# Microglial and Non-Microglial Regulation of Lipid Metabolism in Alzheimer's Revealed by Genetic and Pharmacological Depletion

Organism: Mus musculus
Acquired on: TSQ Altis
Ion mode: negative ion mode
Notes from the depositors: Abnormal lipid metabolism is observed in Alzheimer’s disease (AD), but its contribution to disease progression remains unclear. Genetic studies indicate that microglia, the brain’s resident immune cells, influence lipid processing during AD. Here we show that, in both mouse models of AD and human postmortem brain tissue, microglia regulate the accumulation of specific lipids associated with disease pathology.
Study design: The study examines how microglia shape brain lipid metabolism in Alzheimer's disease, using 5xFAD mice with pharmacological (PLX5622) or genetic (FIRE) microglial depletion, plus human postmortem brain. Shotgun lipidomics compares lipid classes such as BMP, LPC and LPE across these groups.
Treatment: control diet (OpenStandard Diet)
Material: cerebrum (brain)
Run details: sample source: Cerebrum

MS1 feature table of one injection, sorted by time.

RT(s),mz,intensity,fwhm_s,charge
22,507.9,8.0e4,4,-
22,965.5,7.2e4,4,1
22,931.1,5.1e4,10,-
22,823.7,1.4e5,3,-
22,525.4,1.3e5,4,-
22,739.2,1.3e5,3,-
22,815.6,1.0e5,11,-
22,819.9,8.8e4,3,-
22,978.9,8.7e4,2,1
22,705.4,8.0e4,8,1
22,508.2,7.6e4,7,-
22,626.5,7.2e4,6,-
22,612.9,6.5e4,7,-
22,988.4,5.0e4,3,-
22,953.9,4.6e4,11,-
23,863.7,1.1e5,9,-
23,611.6,8.6e4,11,-
23,620.2,8.4e4,3,-
23,637.5,7.8e4,10,-
23,918.6,7.7e4,8,-
23,856.1,7.6e4,2,-
23,917.8,7.1e4,6,-
23,923.2,6.9e4,8,-
23,903.7,6.3e4,5,-
23,968.1,6.1e4,5,-
23,869.0,5.5e4,4,-
23,684.2,5.1e4,5,-
23,972.7,4.9e4,6,-
23,977.9,4.8e4,4,-
23,995.2,4.1e4,5,-
23,851.6,1.2e5,8,-
23,655.4,1.0e5,11,-
23,692.9,1.0e5,9,-
23,966.0,9.2e4,2,-
23,733.5,8.9e4,5,-
23,593.6,8.0e4,8,-
23,579.7,7.6e4,4,-
23,829.2,7.3e4,12,-
23,899.3,7.3e4,2,-
23,995.8,6.9e4,7,1
